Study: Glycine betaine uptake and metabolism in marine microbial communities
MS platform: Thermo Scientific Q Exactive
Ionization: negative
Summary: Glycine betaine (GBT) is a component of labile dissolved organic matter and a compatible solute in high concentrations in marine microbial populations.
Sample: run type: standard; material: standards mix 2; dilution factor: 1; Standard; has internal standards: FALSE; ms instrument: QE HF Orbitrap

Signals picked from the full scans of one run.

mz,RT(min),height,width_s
61.008,19.07,2.6e5,33
339.905,19.07,1.8e5,7
72.008,19.10,1.3e5,8
272.924,19.12,1.2e5,9
129.091,19.13,1.9e5,20
60.957,19.15,3.5e5,49
180.957,19.15,1.7e5,9
116.933,19.17,1.2e5,7
214.081,19.17,1.1e5,27
61.114,19.18,8.2e5,18
256.947,19.18,1.4e5,6
133.051,19.20,3.4e5,6
61.998,19.20,2.1e5,6
171.138,19.21,1.5e5,26
80.916,19.21,1.1e5,6
111.936,19.21,1.0e5,12
163.062,19.23,7.6e5,7
107.024,19.23,7.0e5,5
92.024,19.23,6.5e5,5
82.029,19.23,5.5e5,13
150.066,19.23,5.5e5,6
95.024,19.23,5.1e5,4
60.967,19.23,4.0e5,15
99.019,19.23,2.1e5,15
89.023,19.23,9.2e4,8
152.983,19.24,3.6e5,143
114.935,19.24,2.5e5,17
192.963,19.26,8.8e4,9
199.170,19.29,9.0e4,6
60.957,19.30,2.4e5,8
61.005,19.30,2.2e5,6
61.003,19.32,3.2e5,13
138.019,19.32,1.3e5,23
192.972,19.32,1.0e5,6
61.027,19.35,3.4e5,25
210.059,19.35,1.3e5,8
272.925,19.35,1.3e5,6
72.008,19.37,1.2e5,13
136.051,19.38,8.3e5,5
68.013,19.38,7.2e5,5
122.035,19.38,5.9e5,5
131.035,19.38,5.6e5,4
134.035,19.38,5.5e5,5
66.009,19.38,4.6e5,8
149.046,19.38,3.7e5,9
61.036,19.38,2.3e5,29
84.008,19.38,2.2e5,70
177.078,19.38,2.0e5,8
140.046,19.38,1.9e5,22
190.073,19.38,1.6e5,9
128.034,19.38,1.0e5,12
143.070,19.43,1.3e5,18
60.974,19.44,2.0e5,12
123.901,19.44,1.8e5,28
168.960,19.44,1.4e5,49
61.017,19.47,6.8e5,10
61.004,19.47,3.0e5,5
85.028,19.49,1.3e5,11
61.027,19.52,2.7e5,6
133.040,19.52,2.0e5,24
173.083,19.54,1.9e5,6
178.062,19.54,1.8e5,9
89.013,19.54,1.0e5,8
60.870,19.55,7.7e5,6
108.019,19.57,4.2e5,13
93.008,19.57,3.1e5,8
166.062,19.57,2.2e5,8
173.046,19.57,2.0e5,23
119.024,19.57,1.6e5,6
96.056,19.57,1.6e5,20
116.024,19.57,1.3e5,25
110.024,19.57,1.3e5,10
136.051,19.58,6.9e5,8
122.035,19.58,6.9e5,9
131.035,19.58,6.3e5,12
163.062,19.58,6.2e5,10
157.051,19.58,5.2e5,7
118.040,19.58,5.0e5,6
95.024,19.58,4.9e5,9
120.056,19.58,4.8e5,14
110.035,19.58,4.3e5,13
82.040,19.58,4.2e5,9
130.040,19.58,4.2e5,16
150.066,19.58,4.1e5,13
107.024,19.58,4.0e5,15
175.062,19.58,3.6e5,14
65.997,19.58,3.2e5,10
159.067,19.58,3.2e5,10
121.040,19.58,3.1e5,13
186.078,19.58,2.7e5,31
177.077,19.58,2.5e5,10
198.078,19.58,1.7e5,11
184.062,19.58,1.6e5,6
146.035,19.58,1.5e5,15
228.089,19.58,1.4e5,6
272.924,19.58,1.2e5,7
125.035,19.60,3.3e5,10
138.066,19.60,2.9e5,9
202.073,19.60,2.3e5,17
160.051,19.60,2.3e5,16
238.949,19.60,1.7e5,31
134.071,19.60,1.4e5,9
71.013,19.60,1.4e5,9
60.978,19.60,1.4e5,6
116.933,19.60,1.3e5,9
76.003,19.61,1.7e5,6
216.089,19.61,1.4e5,10
61.008,19.63,2.0e5,27
112.998,19.63,1.3e5,32
60.974,19.64,1.7e5,11
174.067,19.64,1.0e5,10
103.039,19.66,2.2e5,14
60.967,19.67,5.2e5,4
161.046,19.67,2.2e5,23
84.019,19.67,1.6e5,12
60.978,19.72,2.2e5,11
190.073,19.72,1.7e5,24
165.019,19.72,1.4e5,18
61.027,19.74,3.3e5,14
171.138,19.74,1.5e5,33
227.987,19.74,1.3e5,9
192.972,19.74,8.0e4,6
102.027,19.75,1.2e5,6
120.971,19.77,4.9e5,73
129.055,19.77,2.0e5,9
174.974,19.77,1.0e5,12
60.957,19.78,2.8e5,25
172.062,19.80,2.0e5,15
210.059,19.80,1.7e5,39
173.083,19.80,1.3e5,6
156.056,19.80,1.2e5,12
90.009,19.81,2.9e5,10
61.036,19.81,2.6e5,22
256.237,19.81,2.0e5,49
87.019,19.81,1.3e5,36
60.870,19.83,7.4e5,21
65.997,19.83,2.7e5,5
140.046,19.83,1.8e5,5
164.046,19.83,1.6e5,24
134.035,19.84,5.5e5,6
107.024,19.84,4.4e5,6
159.067,19.84,3.6e5,7
144.056,19.84,2.2e5,38
135.055,19.84,1.6e5,14
94.029,19.84,1.4e5,22
138.030,19.84,1.2e5,8
136.051,19.86,7.5e5,6
148.051,19.86,7.0e5,7
98.024,19.86,5.8e5,59
105.045,19.86,4.5e5,7
66.009,19.86,4.3e5,7
125.035,19.86,2.7e5,8
67.029,19.86,1.8e5,7
76.003,19.86,1.7e5,4
198.078,19.86,1.6e5,7
100.039,19.86,1.6e5,38
85.028,19.86,1.2e5,22
164.082,19.86,1.0e5,7
60.967,19.88,4.3e5,7
227.983,19.88,2.2e5,59
184.062,19.88,1.5e5,8
61.027,19.89,3.6e5,22
60.983,19.94,7.7e5,8
139.050,19.94,1.4e5,12
188.954,19.94,9.7e4,13
116.933,20.00,1.3e5,26
60.870,20.01,7.3e5,7
88.003,20.01,1.7e5,78
61.017,20.03,6.5e5,24
202.073,20.03,2.3e5,8
60.978,20.03,2.1e5,33
96.056,20.03,1.4e5,22
115.003,20.03,1.1e5,10
61.004,20.05,2.7e5,24
123.901,20.05,1.5e5,14
112.998,20.05,1.3e5,17
142.962,20.06,1.2e5,8
190.073,20.06,1.2e5,6
239.924,20.08,1.3e5,9
172.062,20.12,1.4e5,15
280.906,20.12,1.1e5,12
66.009,20.14,5.3e5,11
238.949,20.14,2.5e5,37
199.170,20.15,1.1e5,12
65.997,20.17,4.2e5,8
166.062,20.17,2.3e5,14
152.046,20.17,2.2e5,11
133.040,20.17,2.2e5,12
135.055,20.17,2.1e5,8
198.078,20.17,2.0e5,21
140.046,20.17,1.9e5,15
173.046,20.17,1.9e5,12
94.029,20.17,1.8e5,18
110.043,20.17,1.6e5,12
173.083,20.17,1.6e5,7
112.998,20.17,1.5e5,10
178.062,20.17,1.4e5,8
100.003,20.17,1.4e5,10
61.003,20.18,2.9e5,13
248.922,20.18,1.7e5,19
61.036,20.20,3.3e5,58
60.947,20.20,3.0e5,85
63.999,20.20,1.3e5,9
171.138,20.20,1.3e5,9
203.093,20.20,1.1e5,8
138.019,20.22,1.3e5,8
227.985,20.25,1.9e5,12
85.028,20.25,1.2e5,15
61.027,20.28,3.4e5,21
213.073,20.29,1.6e5,113
210.059,20.31,1.4e5,11
60.957,20.32,2.6e5,7
87.019,20.32,1.1e5,15
122.967,20.34,4.0e5,17
188.939,20.34,1.6e5,10
165.019,20.34,1.6e5,9
60.869,20.36,6.0e5,5
304.921,20.36,1.5e5,39
102.055,20.36,1.1e5,7
150.030,20.36,1.0e5,7
60.973,20.37,2.0e5,19
222.915,20.37,1.8e5,32
128.034,20.37,1.0e5,7
134.985,20.40,2.0e5,45
89.023,20.40,1.4e5,62
60.870,20.42,7.5e5,9
146.071,20.42,1.8e5,33
138.019,20.42,1.2e5,6
156.908,20.42,1.2e5,8
292.906,20.43,1.9e5,32
259.920,20.43,1.7e5,11
72.008,20.45,2.0e5,68
105.935,20.45,1.8e5,27
214.080,20.46,1.4e5,27
152.046,20.48,2.2e5,10
140.046,20.48,1.6e5,5
123.019,20.48,1.5e5,20
135.055,20.48,1.3e5,6
69.008,20.48,1.2e5,7
96.056,20.48,1.1e5,14
122.035,20.49,7.6e5,8
131.035,20.49,6.0e5,14
90.009,20.49,3.4e5,29
147.067,20.49,3.3e5,13
146.035,20.49,2.4e5,33
201.078,20.49,2.3e5,20
198.078,20.49,2.2e5,4
127.050,20.49,1.7e5,22
139.050,20.49,1.5e5,8
249.423,20.49,9.7e4,11
61.017,20.51,6.2e5,10
60.967,20.51,5.8e5,9
116.024,20.51,2.2e5,8
215.074,20.51,1.1e5,6
138.030,20.53,1.8e5,15
63.999,20.53,1.6e5,15
301.904,20.53,1.4e5,6
185.083,20.53,1.1e5,11
116.933,20.53,9.5e4,12
61.004,20.54,2.2e5,4
142.962,20.54,1.8e5,54
178.062,20.56,1.2e5,8
120.019,20.57,1.1e5,7
133.051,20.59,5.1e5,14
166.061,20.59,2.7e5,14
119.024,20.59,2.4e5,49
94.029,20.59,2.3e5,25
216.089,20.59,2.3e5,61
190.073,20.59,2.0e5,19
144.056,20.59,1.8e5,11
100.039,20.59,1.8e5,28
135.030,20.59,1.4e5,7
191.093,20.59,9.0e4,6
98.024,20.60,5.9e5,41
239.923,20.60,2.0e5,45
65.997,20.62,3.7e5,6
87.019,20.62,1.8e5,8
89.013,20.62,1.5e5,24
268.919,20.62,1.2e5,32
102.027,20.63,1.2e5,8
165.019,20.63,9.8e4,7
157.086,20.63,8.8e4,11
66.009,20.65,4.8e5,7
69.008,20.65,2.5e5,6
226.054,20.65,2.4e5,29
256.237,20.65,1.8e5,46
108.056,20.65,1.4e5,15
76.003,20.66,2.6e5,15
118.008,20.68,6.3e5,172
168.960,20.70,1.1e5,7
171.138,20.71,1.5e5,25
304.921,20.73,1.6e5,33
143.070,20.73,1.2e5,29
114.985,20.73,1.1e5,6
122.035,20.74,5.7e5,5
60.980,20.74,3.8e5,12
123.901,20.74,1.2e5,25
61.027,20.77,3.5e5,24
61.998,20.77,2.2e5,7
199.170,20.77,1.2e5,15
165.077,20.77,1.1e5,15
100.003,20.79,2.0e5,12
108.039,20.79,1.2e5,7
174.067,20.79,1.1e5,6
80.964,20.80,8.0e5,74
66.009,20.80,7.9e5,6
107.024,20.80,6.7e5,6
110.035,20.80,6.7e5,4
125.035,20.80,6.4e5,5
111.055,20.80,6.2e5,4
95.024,20.80,6.1e5,5
157.051,20.80,5.6e5,6
138.066,20.80,5.1e5,6
65.997,20.80,4.8e5,8
147.067,20.80,4.7e5,10
82.040,20.80,4.5e5,8
108.019,20.80,4.3e5,13
97.040,20.80,3.9e5,5
111.019,20.80,3.9e5,8
152.046,20.80,3.5e5,5
140.046,20.80,3.1e5,17
96.008,20.80,2.9e5,31
139.050,20.80,2.7e5,4
164.046,20.80,2.6e5,9
190.073,20.80,2.5e5,5
113.035,20.80,2.4e5,16
69.008,20.80,2.4e5,16
166.062,20.80,2.3e5,7
67.029,20.80,2.3e5,24
127.050,20.80,2.3e5,6
116.024,20.80,2.1e5,6
138.030,20.80,2.0e5,11
84.008,20.80,1.9e5,44
84.019,20.80,1.9e5,16
110.043,20.80,1.9e5,6
135.055,20.80,1.6e5,41
134.071,20.80,1.5e5,9
96.056,20.80,1.5e5,6
178.062,20.80,1.3e5,6
164.082,20.80,1.1e5,8
60.870,20.82,8.4e5,5
93.008,20.82,3.1e5,12
72.008,20.82,2.1e5,13
87.019,20.82,1.9e5,20
228.089,20.82,1.6e5,14
210.059,20.82,1.6e5,11
133.059,20.82,1.2e5,10
182.955,20.82,8.3e4,6
133.040,20.83,2.1e5,30
89.023,20.83,1.9e5,30
292.906,20.83,1.7e5,9
110.024,20.83,1.5e5,9
286.923,20.87,1.1e5,16
60.974,20.88,2.1e5,9
61.027,20.90,3.6e5,9
107.037,20.90,1.5e5,13
88.003,20.94,1.9e5,45
256.911,20.96,1.7e5,9
249.970,20.96,8.6e4,9
146.024,20.96,8.6e4,6
123.019,20.97,1.7e5,6
61.001,20.99,8.2e5,4
184.937,20.99,1.6e5,27
111.936,20.99,8.7e4,8
76.003,21.00,2.1e5,7
178.062,21.00,1.6e5,26
151.050,21.00,1.2e5,9
60.967,21.02,4.9e5,12
198.078,21.02,2.1e5,38
129.055,21.02,1.8e5,73
61.017,21.04,6.6e5,12
60.870,21.04,6.1e5,7
158.007,21.04,2.3e5,27
129.091,21.04,1.9e5,31
60.967,21.05,5.8e5,10
227.981,21.05,2.0e5,10
184.062,21.05,1.6e5,23
133.984,21.05,1.5e5,25
174.067,21.05,1.3e5,21
120.019,21.08,2.2e5,10
150.030,21.08,2.1e5,24
134.071,21.08,1.9e5,7
76.987,21.08,1.8e5,6
215.074,21.08,1.4e5,21
108.056,21.08,1.2e5,20
248.922,21.13,1.9e5,7
94.004,21.13,1.9e5,20
164.082,21.13,1.2e5,17
110.043,21.14,1.6e5,18
179.057,21.14,1.5e5,19
146.054,21.14,1.1e5,6
60.980,21.16,3.4e5,6
60.957,21.18,2.5e5,19
214.081,21.18,1.3e5,15
199.170,21.18,1.1e5,12
184.007,21.18,1.0e5,5
138.030,21.19,1.9e5,16
113.035,21.19,1.7e5,20
239.923,21.19,1.4e5,10
100.003,21.19,1.3e5,6
